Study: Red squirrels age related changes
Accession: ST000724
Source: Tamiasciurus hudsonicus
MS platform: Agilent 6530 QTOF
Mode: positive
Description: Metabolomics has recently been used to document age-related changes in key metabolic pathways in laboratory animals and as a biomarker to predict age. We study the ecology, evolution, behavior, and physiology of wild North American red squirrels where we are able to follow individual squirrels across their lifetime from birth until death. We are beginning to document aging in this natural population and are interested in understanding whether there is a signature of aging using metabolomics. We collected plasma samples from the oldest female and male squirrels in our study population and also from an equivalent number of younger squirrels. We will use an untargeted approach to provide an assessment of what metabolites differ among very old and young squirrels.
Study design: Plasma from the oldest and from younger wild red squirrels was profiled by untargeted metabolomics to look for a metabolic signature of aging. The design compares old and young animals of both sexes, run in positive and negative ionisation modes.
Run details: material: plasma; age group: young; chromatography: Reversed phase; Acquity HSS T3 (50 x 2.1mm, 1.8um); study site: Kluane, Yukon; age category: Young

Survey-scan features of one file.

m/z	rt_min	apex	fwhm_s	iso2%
158.963	0.25	3.2e3	25	-
141.005	0.49	4.2e3	4	-
143.999	0.50	5.4e3	4	-
128.018	0.50	8.8e3	3	-
114.988	0.50	8.7e3	3	-
97.485	0.50	5.0e3	3	-
88.953	0.50	3.8e3	3	-
225.987	0.51	1.4e4	3	-
224.990	0.51	1.2e4	3	-
129.980	0.51	1.0e4	3	-
255.944	0.51	9.6e3	3	-
130.966	0.51	7.6e3	3	-
68.983	0.51	7.1e3	3	-
265.016	0.51	6.7e3	3	-
117.998	0.51	6.2e3	3	-
66.019	0.51	5.9e3	3	-
213.966	0.51	3.1e3	3	-
328.899	0.52	6.9e3	3	-
312.921	0.52	4.9e3	3	-
344.877	0.52	3.8e3	2	-
133.097	0.53	1.8e4	2	-
146.165	0.53	1.1e4	5	-
130.086	0.53	9.0e3	3	-
116.071	0.53	7.9e3	3	-
115.087	0.53	5.0e3	3	-
152.947	0.54	1.5e4	2	-
220.934	0.54	1.5e4	2	-
204.957	0.54	1.2e4	3	-
64.016	0.54	7.8e3	2	-
402.904	0.54	4.0e3	2	-
272.945	0.55	2.0e4	3	-
408.921	0.55	1.5e4	2	-
424.898	0.55	1.3e4	2	-
492.885	0.55	9.9e3	3	-
356.909	0.55	9.1e3	2	-
476.909	0.55	8.7e3	2	-
544.895	0.55	8.5e3	2	-
560.872	0.55	8.4e3	3	-
696.848	0.55	8.1e3	2	-
628.860	0.55	7.9e3	2	-
612.884	0.55	7.4e3	2	-
748.857	0.55	6.7e3	2	-
816.845	0.55	6.0e3	2	-
169.095	0.55	5.9e3	4	-
155.079	0.55	4.8e3	4	-
446.889	0.55	9.6e3	2	-
378.902	0.55	8.2e3	2	-
327.052	0.55	7.5e3	3	-
106.951	0.55	5.2e3	3	-
174.938	0.55	5.1e3	4	-
228.956	0.55	4.8e3	2	-
313.037	0.55	4.6e3	3	-
872.824	0.55	3.9e3	2	-
244.927	0.55	3.6e3	2	-
310.914	0.55	3.4e3	2	-
164.920	0.56	1.2e4	2	-
368.882	0.56	1.2e4	2	-
572.846	0.56	1.2e4	2	-
300.895	0.56	1.1e4	2	-
177.061	0.56	6.9e3	4	-
410.857	0.57	1.1e4	2	-
412.854	0.57	7.1e3	3	-
234.896	0.57	5.2e3	3	-
208.891	0.58	1.6e4	3	-
274.882	0.58	5.1e3	2	-
332.840	0.58	4.4e3	3	-
460.782	0.58	4.1e3	3	-
528.771	0.58	3.6e3	2	-
334.838	0.58	3.5e3	3	-
266.849	0.59	6.2e3	3	-
382.766	0.59	4.8e3	3	-
440.725	0.59	4.1e3	3	-
324.809	0.59	4.1e3	3	-
258.818	0.59	3.9e3	3	-
140.903	0.59	3.9e3	3	-
442.724	0.59	3.5e3	3	-
200.041	0.59	3.4e3	3	-
380.770	0.59	3.1e3	3	-
254.824	0.60	6.4e3	3	-
211.141	0.60	5.3e3	2	-
197.101	0.60	4.0e3	3	-
348.078	0.60	1.3e4	2	-
322.811	0.60	3.1e3	3	-
264.852	0.61	7.4e3	3	-
392.796	0.61	5.9e3	3	-
390.799	0.61	4.8e3	3	-
518.743	0.61	3.5e3	3	-
98.919	0.61	3.4e3	3	-
496.821	0.64	4.7e3	2	-
143.033	0.64	3.7e3	3	-
120.046	0.65	1.2e4	2	-
320.944	0.65	1.0e4	2	-
492.828	0.65	4.2e3	2	-
59.056	0.65	4.0e3	2	-
74.042	0.65	3.9e3	3	-
223.069	0.65	6.7e3	3	-
150.054	0.66	1.7e4	3	-
90.036	0.66	1.6e4	3	-
129.044	0.66	8.0e3	3	-
195.147	0.66	7.8e3	2	-
176.019	0.66	5.8e3	2	-
104.050	0.66	4.3e3	3	-
173.020	0.67	1.3e4	3	-
276.098	0.67	8.9e3	3	-
496.159	0.67	7.7e3	2	-
237.157	0.67	6.4e3	2	-
298.080	0.67	6.3e3	2	-
139.029	0.68	1.8e4	3	-
286.101	0.68	1.6e4	3	-
594.181	0.68	1.6e4	2	-
381.059	0.68	1.6e4	3	-
315.059	0.68	1.5e4	3	-
427.077	0.68	1.4e4	3	-
293.077	0.68	1.4e4	3	-
268.030	0.68	1.1e4	3	-
197.067	0.68	1.1e4	2	-
161.072	0.68	8.2e3	3	-
449.059	0.68	7.7e3	3	-
308.082	0.68	7.2e3	2	-
164.071	0.68	7.1e3	2	-
689.202	0.68	6.6e3	3	-
160.013	0.68	6.5e3	3	-
349.079	0.68	6.2e3	3	-
217.045	0.68	4.9e3	4	-
244.059	0.68	4.5e3	3	-
458.169	0.68	4.4e3	2	-
540.965	0.68	4.3e3	4	-
481.007	0.68	4.2e3	3	-
150.976	0.68	4.0e3	2	-
337.046	0.68	3.6e3	3	-
493.028	0.68	3.5e3	3	-
616.161	0.68	3.4e3	2	-
190.094	0.68	3.4e3	2	-
765.173	0.68	3.3e3	2	-
217.090	0.68	3.1e3	2	-
183.054	0.68	3.1e3	5	-
305.186	0.69	1.0e4	2	-
293.211	0.69	6.1e3	2	-
267.039	0.69	5.9e3	2	-
155.027	0.69	5.2e3	2	-
186.081	0.69	4.2e3	3	-
538.965	0.69	3.7e3	3	-
148.961	0.69	3.3e3	4	-
288.205	0.69	3.1e3	3	-
460.186	0.70	2.0e4	3	-
371.039	0.70	4.2e3	2	-
76.028	0.71	6.4e3	3	-
212.960	0.71	4.9e3	3	-
160.119	0.72	1.3e4	3	-
119.005	0.72	1.0e4	3	-
426.975	0.72	6.3e3	2	-
376.048	0.72	5.2e3	4	-
640.990	0.72	3.5e3	3	-
258.968	0.73	1.5e4	3	-
178.992	0.73	1.2e4	3	-
138.993	0.73	8.0e3	2	-
316.927	0.73	7.2e3	3	-
157.000	0.73	6.4e3	3	-
90.045	0.73	4.8e3	3	-
95.000	0.73	4.2e3	3	-
198.025	0.73	4.1e3	3	-
129.007	0.74	2.0e4	3	-
230.978	0.74	1.9e4	3	-
286.110	0.74	1.8e4	3	-
901.007	0.74	1.6e4	3	10
686.992	0.74	1.5e4	3	9
643.028	0.74	1.3e4	2	-
922.992	0.74	1.1e4	3	-
879.022	0.74	1.1e4	3	-
175.101	0.74	1.1e4	3	-
176.089	0.74	1.0e4	4	-
439.033	0.74	9.2e3	5	-
708.973	0.74	7.5e3	3	-
235.153	0.74	6.8e3	4	-
466.971	0.74	6.6e3	3	-
407.031	0.74	6.3e3	3	-
258.097	0.74	6.1e3	5	-
229.141	0.74	5.6e3	3	-
579.106	0.74	5.5e3	4	-
494.962	0.74	5.4e3	5	-
76.066	0.74	4.4e3	2	-
680.985	0.74	4.1e3	3	-
944.972	0.74	4.0e3	3	-
488.955	0.74	3.3e3	3	-
252.961	0.75	1.0e4	4	-
730.960	0.75	3.6e3	3	-
316.071	0.75	4.1e3	3	-
219.024	0.79	7.6e3	7	-
178.996	0.80	8.7e3	4	-
221.185	0.80	6.4e3	11	-
132.985	0.80	4.2e3	2	-
194.022	0.80	7.5e3	9	-
131.122	0.80	6.0e3	4	-
359.041	0.80	5.9e3	7	-
337.060	0.81	1.0e4	7	-
157.011	0.81	8.1e3	3	-
181.014	0.81	3.9e3	8	-
173.041	0.81	3.8e3	7	-
198.087	0.81	3.8e3	6	-
187.059	0.81	3.2e3	6	-
359.044	0.82	6.0e3	4	-
176.104	0.82	5.3e3	8	-
247.016	0.82	4.0e3	6	-
197.004	0.83	5.5e3	3	-
113.023	0.84	5.7e3	5	-
346.010	0.84	4.2e3	5	-
134.034	0.84	3.3e3	5	-
308.103	0.85	1.8e4	5	-
91.039	0.85	4.6e3	4	-
324.081	0.85	4.4e3	4	-
431.231	0.85	4.2e3	6	-
276.107	0.85	4.0e3	11	-
84.044	0.85	1.4e4	4	-
170.076	0.85	4.4e3	3	-
83.021	0.85	4.0e3	7	-
142.939	0.85	3.4e3	14	-
259.091	0.86	5.3e3	3	-
325.043	0.86	4.1e3	2	-
354.076	0.86	3.9e3	4	-
170.038	0.86	3.3e3	3	-
190.085	0.86	3.2e3	5	-
175.003	0.87	1.2e4	15	-
143.116	0.87	3.5e3	5	-
144.100	0.89	1.1e4	9	-
254.124	0.89	8.5e3	5	-
162.052	0.89	8.3e3	4	-
155.041	0.89	7.6e3	7	-
55.054	0.90	1.8e4	5	-
289.212	0.90	8.3e3	5	-
219.095	0.90	6.3e3	5	-
214.067	0.90	5.7e3	4	-
192.075	0.90	3.2e3	3	-
190.994	0.92	8.0e3	6	-
189.125	0.93	9.2e3	3	-
74.024	0.93	3.8e3	6	-
76.040	0.93	3.6e3	4	-
267.060	0.94	1.2e4	5	-
126.053	0.94	4.4e3	9	-
245.078	0.94	4.2e3	6	-
212.054	0.95	9.0e3	4	-
226.064	0.95	8.9e3	2	-
229.034	0.95	7.7e3	4	-
124.041	0.95	6.9e3	10	-
173.045	0.96	4.2e3	10	-
213.041	0.96	4.0e3	3	-
192.071	0.96	3.9e3	12	-
135.008	0.97	1.6e4	4	-
176.099	0.97	4.4e3	5	-
158.117	0.97	4.1e3	8	-
269.085	0.97	3.5e3	2	-
171.149	0.98	4.6e3	4	-
144.066	0.98	3.2e3	5	-
172.041	0.99	1.9e4	14	-
102.056	0.99	5.8e3	6	-
157.047	0.99	5.3e3	5	-
194.026	0.99	5.2e3	4	-
286.099	1.00	8.4e3	5	-
56.051	1.00	7.7e3	6	-
166.060	1.00	8.9e3	8	-
123.045	1.00	4.7e3	8	-
154.048	1.01	7.8e3	4	-
169.038	1.02	1.8e4	5	-
114.056	1.02	5.6e3	3	-
119.018	1.02	4.2e3	5	-
280.139	1.02	3.4e3	7	-
168.100	1.04	1.3e4	8	-
451.008	1.04	5.6e3	5	-
116.107	1.04	4.8e3	10	-
407.044	1.05	5.1e3	4	-
197.988	1.05	4.1e3	5	-
229.032	1.05	3.4e3	2	-
111.009	1.05	3.3e3	5	-
665.014	1.05	3.2e3	4	-
429.025	1.05	1.1e4	4	-
139.004	1.05	1.0e4	5	-
147.075	1.05	1.0e4	14	-
230.994	1.05	8.5e3	5	-
351.054	1.05	5.8e3	5	-
193.037	1.05	3.2e3	5	-
58.067	1.05	3.1e3	7	-
166.065	1.06	6.8e3	5	-
101.025	1.10	8.7e3	4	-
156.073	1.10	4.1e3	16	-
162.999	1.10	3.9e3	4	-
273.087	1.10	6.3e3	3	-
163.001	1.10	3.5e3	4	-
175.007	1.11	1.3e4	4	-
404.178	1.12	5.5e3	5	-
210.047	1.12	3.2e3	5	-
123.056	1.13	1.4e4	6	-
143.035	1.14	8.5e3	9	-
208.067	1.14	5.6e3	5	-
202.111	1.15	3.9e3	4	-
172.044	1.16	1.8e4	6	-
427.112	1.16	1.2e4	10	-
266.191	1.16	3.9e3	4	-
166.069	1.18	8.5e3	6	-
86.063	1.18	3.2e3	12	-
76.043	1.20	5.8e3	4	-
188.043	1.20	3.6e3	3	-
132.074	1.20	1.0e4	8	-
408.154	1.20	3.3e3	4	-
141.069	1.20	3.2e3	4	-
152.037	1.21	1.9e4	6	-
278.578	1.21	3.4e3	4	-
162.116	1.22	8.2e3	7	-
184.090	1.22	4.8e3	6	-
231.072	1.22	3.6e3	5	-
84.047	1.23	7.6e3	5	-
148.102	1.23	7.1e3	8	-
290.136	1.25	4.9e3	5	-
90.055	1.25	5.0e3	3	-
192.070	1.26	8.4e3	6	-
233.112	1.26	3.3e3	6	-
187.057	1.26	3.1e3	7	-
147.071	1.27	8.6e3	6	-
147.116	1.27	7.4e3	9	-
162.112	1.27	6.6e3	22	-
208.062	1.27	3.2e3	4	-
114.057	1.28	3.7e3	6	-
167.078	1.29	1.9e4	5	-
276.089	1.29	1.2e4	3	-
225.087	1.29	4.7e3	5	-
125.020	1.30	1.7e4	5	-
88.040	1.30	9.6e3	8	-
145.096	1.30	8.3e3	5	-
298.081	1.30	3.7e3	4	-
116.104	1.30	3.4e3	7	-
147.002	1.30	9.4e3	4	-
204.129	1.30	8.5e3	3	-
197.985	1.30	4.9e3	6	-
140.068	1.31	7.8e3	15	-
309.238	1.31	4.5e3	10	-
127.036	1.32	1.9e4	5	-
309.235	1.32	4.1e3	5	-
247.050	1.32	3.6e3	3	-
233.056	1.32	3.2e3	8	-
123.043	1.34	1.2e4	6	-
450.161	1.34	9.7e3	6	-
119.048	1.34	6.0e3	6	-
472.143	1.34	3.6e3	5	-
212.053	1.34	3.2e3	5	-
188.128	1.35	4.9e3	18	-
171.062	1.35	5.9e3	4	-
222.080	1.37	6.5e3	4	-
164.074	1.37	4.3e3	7	-
245.077	1.37	4.2e3	3	-
233.009	1.37	4.2e3	6	-
113.035	1.38	8.3e3	6	-
185.043	1.38	5.3e3	5	-
613.160	1.40	1.1e4	4	16
298.085	1.40	7.4e3	8	-
267.059	1.40	7.2e3	7	-
307.585	1.40	6.8e3	4	-
221.091	1.40	3.1e3	11	-
276.101	1.41	1.5e4	7	-
160.130	1.42	7.2e3	7	-
291.219	1.43	3.4e3	5	-
144.102	1.46	1.9e4	8	-
69.070	1.48	9.6e3	12	-
209.084	1.48	8.4e3	9	-
499.158	1.48	5.8e3	3	-
340.197	1.49	1.3e4	4	-
231.080	1.49	1.2e4	3	-
241.154	1.49	5.0e3	22	-
147.076	1.51	7.2e3	8	-
210.082	1.51	4.1e3	7	-
147.116	1.51	3.9e3	13	-
575.125	1.52	1.1e4	24	16
432.235	1.54	5.1e3	10	-
408.149	1.55	5.3e3	22	-
174.126	1.55	4.0e3	6	-
176.073	1.56	6.8e3	9	-
238.155	1.58	1.3e4	8	-
146.079	1.61	4.5e3	7	-
88.103	1.61	3.1e3	18	-
278.125	1.63	6.8e3	5	-
432.156	1.64	3.9e3	7	-
210.079	1.68	7.5e3	7	-
129.065	1.69	3.4e3	5	-
232.062	1.70	8.6e3	4	-
185.042	1.71	3.2e3	5	-
232.064	1.71	9.1e3	5	-
140.068	1.71	3.1e3	15	-
130.072	1.72	5.2e3	7	-
227.053	1.72	4.7e3	5	-
72.081	1.72	4.0e3	48	-
142.086	1.73	6.3e3	10	-
222.082	1.73	5.3e3	4	-
203.069	1.73	4.3e3	3	-
141.064	1.73	3.8e3	5	-
182.079	1.74	1.1e4	8	-
190.108	1.78	4.1e3	10	-
169.047	1.80	1.5e4	5	-
172.097	1.80	1.4e4	9	-
128.071	1.80	3.4e3	18	-
160.078	1.81	1.2e4	6	-
177.102	1.81	8.1e3	9	-
166.048	1.81	1.1e4	5	-
147.075	1.81	3.7e3	31	-
